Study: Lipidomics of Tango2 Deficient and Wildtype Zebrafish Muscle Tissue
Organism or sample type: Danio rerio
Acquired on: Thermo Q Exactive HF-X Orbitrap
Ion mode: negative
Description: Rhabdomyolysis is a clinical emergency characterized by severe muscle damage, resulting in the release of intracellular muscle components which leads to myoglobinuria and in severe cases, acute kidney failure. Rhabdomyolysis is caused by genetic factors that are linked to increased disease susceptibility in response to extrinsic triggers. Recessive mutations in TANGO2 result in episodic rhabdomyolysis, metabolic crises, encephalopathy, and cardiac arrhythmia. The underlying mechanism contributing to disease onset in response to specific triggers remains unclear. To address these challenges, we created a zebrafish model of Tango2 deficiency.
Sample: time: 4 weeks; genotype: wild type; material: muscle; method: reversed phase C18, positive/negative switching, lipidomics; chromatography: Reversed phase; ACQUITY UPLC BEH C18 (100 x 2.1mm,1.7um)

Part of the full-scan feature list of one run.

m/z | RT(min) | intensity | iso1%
341.003 | 13.26 | 3.3e5 | -
365.003 | 13.26 | 3.1e5 | -
218.980 | 13.26 | 3.1e5 | -
910.738 | 13.28 | 6.3e6 | 60
1465.913 | 13.28 | 3.1e6 | 79
992.735 | 13.28 | 1.0e6 | -
802.637 | 13.28 | 9.7e5 | 37
1046.782 | 13.28 | 8.4e5 | -
743.548 | 13.28 | 6.4e5 | -
859.851 | 13.28 | 6.2e5 | -
1030.787 | 13.28 | 5.8e5 | -
723.500 | 13.28 | 4.1e5 | -
950.760 | 13.28 | 4.0e5 | -
862.525 | 13.28 | 3.9e5 | -
491.049 | 13.28 | 3.4e5 | -
666.642 | 13.31 | 3.5e6 | 45
894.742 | 13.31 | 3.0e6 | 56
956.735 | 13.31 | 2.8e6 | 58
392.391 | 13.31 | 2.8e6 | 27
1515.934 | 13.31 | 2.1e6 | 83
711.630 | 13.31 | 1.7e6 | -
990.729 | 13.31 | 1.1e6 | -
746.474 | 13.31 | 1.1e6 | 131
896.714 | 13.31 | 1.1e6 | -
793.558 | 13.31 | 1.0e6 | 56
719.468 | 13.31 | 9.8e5 | -
940.750 | 13.31 | 9.8e5 | 51
618.621 | 13.31 | 8.7e5 | -
857.836 | 13.31 | 7.6e5 | 63
616.606 | 13.31 | 7.6e5 | -
745.482 | 13.31 | 5.9e5 | -
856.516 | 13.31 | 3.7e5 | 83
746.614 | 13.31 | 3.6e5 | -
473.284 | 13.31 | 3.5e5 | -
724.647 | 13.31 | 3.4e5 | -
1533.911 | 13.31 | 3.3e5 | -
1006.788 | 13.33 | 9.6e5 | -
875.845 | 13.33 | 8.1e5 | 71
895.135 | 13.33 | 4.7e5 | -
697.483 | 13.33 | 4.0e5 | -
